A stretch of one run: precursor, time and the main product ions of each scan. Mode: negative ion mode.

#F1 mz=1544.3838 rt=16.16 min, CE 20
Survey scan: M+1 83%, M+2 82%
mz=121.0494 int=5
mz=165.0394 int=100
mz=223.0273 int=60
mz=233.8885 int=12
mz=239.0584 int=89
mz=241.0565 int=12
mz=241.2821 int=5
mz=252.9878 int=18
mz=297.0468 int=6
mz=313.0772 int=42
mz=415.0295 int=14
mz=436.9720 int=8
mz=488.9666 int=8
mz=501.0172 int=21
mz=561.1882 int=4
mz=565.6475 int=17
mz=595.1261 int=11
mz=715.5020 int=7
mz=784.5985 int=12
mz=859.6832 int=7
mz=943.1438 int=12
mz=1102.0375 int=6
mz=1208.2775 int=11
mz=1263.5170 int=11
mz=1323.0682 int=9
mz=1467.0914 int=5
mz=1500.0402 int=5
mz=1524.0316 int=8

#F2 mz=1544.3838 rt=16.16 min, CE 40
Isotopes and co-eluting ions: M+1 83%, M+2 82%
mz=149.0053 int=25
mz=165.0387 int=74
mz=165.1433 int=12
mz=165.5508 int=19
mz=165.6756 int=23
mz=166.0401 int=22
mz=223.0296 int=92
mz=225.0296 int=31
mz=239.0582 int=100
mz=240.0412 int=15
mz=282.9749 int=28
mz=313.0726 int=16
mz=317.1893 int=27
mz=405.0709 int=18
mz=429.5625 int=22
mz=451.3790 int=31
mz=466.8117 int=38
mz=577.0023 int=18
mz=584.9846 int=12
mz=855.0512 int=19
mz=892.8393 int=12
mz=923.8116 int=17
mz=1014.0220 int=12
mz=1256.1317 int=27
mz=1317.1224 int=11
mz=1342.0510 int=13
mz=1383.0868 int=24
mz=1467.1589 int=35

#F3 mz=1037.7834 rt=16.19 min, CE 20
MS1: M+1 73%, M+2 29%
mz=125.0566 int=5
mz=235.9292 int=3
mz=246.9798 int=4
mz=281.2488 int=3
mz=282.2579 int=5
mz=307.2637 int=6
mz=342.9962 int=5
mz=359.0049 int=7
mz=414.0048 int=3
mz=421.0083 int=4
mz=481.9673 int=3
mz=501.0148 int=4
mz=567.9742 int=8
mz=599.5704 int=3
mz=636.9900 int=3
mz=677.6525 int=7
mz=715.0145 int=3
mz=736.0060 int=3
mz=787.6392 int=4
mz=788.0279 int=3
mz=797.0797 int=5
mz=843.0860 int=3
mz=849.1599 int=4
mz=871.0551 int=4
mz=977.9610 int=2
mz=998.1334 int=3
mz=1018.9791 int=3
mz=1037.7787 int=100

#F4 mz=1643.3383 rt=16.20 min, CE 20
mz=215.8211 int=2
mz=562.0546 int=3
mz=582.1949 int=3
mz=727.4336 int=6
mz=828.6411 int=10
mz=828.9505 int=3
mz=842.5571 int=5
mz=842.6104 int=3
mz=863.0916 int=6
mz=863.1190 int=5
mz=872.4492 int=6
mz=873.9302 int=2
mz=912.3303 int=5
mz=915.8922 int=3
mz=937.4506 int=3
mz=1108.5148 int=2
mz=1152.2411 int=2
mz=1313.7512 int=2
mz=1425.0500 int=3
mz=1497.0670 int=3
mz=1572.0457 int=4
mz=1584.1239 int=2
mz=1621.1998 int=4
mz=1624.0577 int=3
mz=1625.0507 int=4
mz=1633.9635 int=4
mz=1637.2292 int=4
mz=1643.3411 int=100

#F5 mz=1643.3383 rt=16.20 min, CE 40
mz=281.2428 int=8
mz=322.9782 int=10
mz=523.0250 int=4
mz=555.8979 int=5
mz=646.9980 int=5
mz=799.6660 int=7
mz=827.7533 int=5
mz=828.6477 int=100
mz=829.0309 int=6
mz=829.6519 int=15
mz=829.7615 int=4
mz=971.9099 int=4
mz=1004.9188 int=6
mz=1027.0167 int=5
mz=1111.5194 int=6
mz=1213.0360 int=5
mz=1299.0635 int=4
mz=1317.5023 int=6
mz=1367.0262 int=5
mz=1376.0345 int=5
mz=1385.1019 int=4
mz=1438.8881 int=4
mz=1449.0691 int=4
mz=1571.1874 int=12
mz=1585.6317 int=8
mz=1608.1808 int=10
mz=1636.1013 int=4
mz=1643.3319 int=37

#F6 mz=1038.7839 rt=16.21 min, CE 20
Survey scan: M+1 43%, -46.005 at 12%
mz=172.9868 int=4
mz=173.0464 int=4
mz=223.0539 int=8
mz=275.9954 int=6
mz=281.2496 int=13
mz=282.2487 int=15
mz=368.3586 int=4
mz=392.0587 int=4
mz=418.2374 int=3
mz=568.2540 int=6
mz=570.0051 int=3
mz=619.9537 int=2
mz=703.0266 int=2
mz=725.3409 int=5
mz=735.0092 int=3
mz=751.1578 int=3
mz=764.5241 int=5
mz=818.9679 int=3
mz=879.0571 int=6
mz=894.2515 int=3
mz=916.9142 int=2
mz=919.1031 int=3
mz=951.3082 int=3
mz=999.0821 int=7
mz=1019.0695 int=3
mz=1019.1245 int=5
mz=1021.0312 int=4
mz=1038.7794 int=100

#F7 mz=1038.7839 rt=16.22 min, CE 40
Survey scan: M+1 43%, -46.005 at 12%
mz=152.9946 int=7
mz=181.2080 int=6
mz=235.0013 int=7
mz=255.2331 int=8
mz=281.2469 int=100
mz=282.2499 int=39
mz=283.2564 int=17
mz=296.0011 int=10
mz=307.2622 int=18
mz=307.9893 int=10
mz=327.2341 int=8
mz=354.9828 int=10
mz=378.9774 int=7
mz=418.2463 int=8
mz=573.0289 int=8
mz=586.9869 int=7
mz=588.9880 int=8
mz=618.0737 int=9
mz=645.9626 int=7
mz=706.0175 int=6
mz=711.4149 int=11
mz=772.3365 int=11
mz=833.3085 int=7
mz=834.0227 int=6
mz=845.5437 int=6
mz=880.9978 int=9
mz=1001.0876 int=10
mz=1038.7759 int=23

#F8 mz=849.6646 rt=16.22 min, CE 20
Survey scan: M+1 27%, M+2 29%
mz=283.2574 int=10
mz=291.0055 int=17
mz=339.3153 int=22
mz=340.3146 int=13
mz=346.0078 int=13
mz=380.0267 int=8
mz=388.9849 int=15
mz=438.0348 int=11
mz=478.3505 int=19
mz=483.0037 int=23
mz=489.9850 int=12
mz=513.9247 int=23
mz=518.9973 int=19
mz=522.0676 int=13
mz=689.6672 int=16
mz=706.0341 int=24
mz=775.6725 int=8
mz=787.6284 int=14
mz=789.6518 int=80
mz=790.0099 int=11
mz=799.6708 int=100
mz=799.8896 int=8
mz=799.9692 int=7
mz=800.5593 int=9
mz=800.6706 int=7
mz=830.0755 int=11
mz=831.7357 int=13
mz=849.6661 int=23

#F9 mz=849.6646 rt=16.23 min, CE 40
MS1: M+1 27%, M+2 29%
mz=170.9818 int=25
mz=240.9921 int=21
mz=314.3048 int=37
mz=327.0037 int=18
mz=337.3070 int=43
mz=338.3158 int=15
mz=339.3161 int=28
mz=339.9164 int=12
mz=340.3194 int=49
mz=355.0173 int=23
mz=467.9782 int=12
mz=471.9964 int=18
mz=477.0171 int=17
mz=495.3609 int=21
mz=497.0186 int=33
mz=543.0057 int=21
mz=556.0710 int=21
mz=566.0102 int=12
mz=578.0247 int=15
mz=585.0047 int=37
mz=588.0075 int=33
mz=616.9970 int=11
mz=635.6273 int=16
mz=731.7220 int=29
mz=732.7270 int=12
mz=799.6783 int=100
mz=800.6741 int=22
mz=807.7659 int=12

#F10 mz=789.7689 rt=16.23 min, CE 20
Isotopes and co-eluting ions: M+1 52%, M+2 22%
mz=153.9985 int=7
mz=154.0638 int=7
mz=156.9922 int=3
mz=159.8857 int=7
mz=281.2461 int=3
mz=282.2477 int=13
mz=283.2552 int=4
mz=284.2706 int=7
mz=325.0023 int=5
mz=331.1156 int=6
mz=359.0117 int=3
mz=381.3568 int=2
mz=409.0400 int=3
mz=419.2581 int=10
mz=420.2603 int=21
mz=439.2641 int=2
mz=508.0538 int=3
mz=565.0129 int=4
mz=630.0415 int=3
mz=635.0450 int=6
mz=641.1242 int=5
mz=702.5146 int=42
mz=712.0027 int=4
mz=727.7405 int=6
mz=729.5624 int=6
mz=730.5672 int=17
mz=771.7454 int=5
mz=789.7711 int=100

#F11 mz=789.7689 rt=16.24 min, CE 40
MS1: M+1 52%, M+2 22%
mz=120.1099 int=2
mz=152.9940 int=29
mz=154.0008 int=13
mz=247.9161 int=4
mz=255.2376 int=3
mz=281.2491 int=17
mz=282.2508 int=9
mz=282.7365 int=2
mz=283.2632 int=36
mz=284.2664 int=26
mz=419.2274 int=6
mz=419.2550 int=7
mz=420.2549 int=5
mz=432.9849 int=2
mz=438.2671 int=3
mz=481.0040 int=5
mz=504.0565 int=5
mz=561.5765 int=2
mz=563.2424 int=3
mz=586.0132 int=5
mz=702.5231 int=3
mz=703.5126 int=6
mz=705.6718 int=5
mz=706.7076 int=5
mz=744.7216 int=5
mz=745.6788 int=2
mz=771.7563 int=25
mz=789.7657 int=100

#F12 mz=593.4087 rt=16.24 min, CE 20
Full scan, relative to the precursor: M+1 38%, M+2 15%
mz=113.0631 int=100
mz=129.0534 int=93
mz=199.0946 int=84
mz=258.0221 int=42
mz=321.1895 int=39
mz=325.0929 int=41
mz=345.0284 int=53
mz=380.9767 int=87
mz=412.9968 int=69
mz=420.0254 int=68
mz=422.3375 int=38
mz=449.9893 int=38
mz=472.9883 int=32
mz=488.9813 int=53
mz=489.9977 int=38
mz=490.0265 int=49
mz=493.9939 int=33
mz=507.0298 int=65
mz=507.4801 int=36
mz=521.4879 int=39
mz=526.0699 int=42
mz=532.9847 int=65
mz=533.0275 int=88
mz=535.4252 int=68
mz=547.4084 int=55
mz=547.8128 int=35
mz=549.5340 int=71
mz=575.0250 int=35

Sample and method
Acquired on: Agilent 6560 Ion Mobility
Run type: pooled QC
Method: negative mode, DDA, reversed phase lipidomics
Sample: chromatography: Reversed phase; Thermo Hypersil GOLD aQ (100 x 2.1mm,1.9um); material: Kidney
Project: Hypertonic stress promotes intracellular lipid accumulation via glutamine anaplerosis
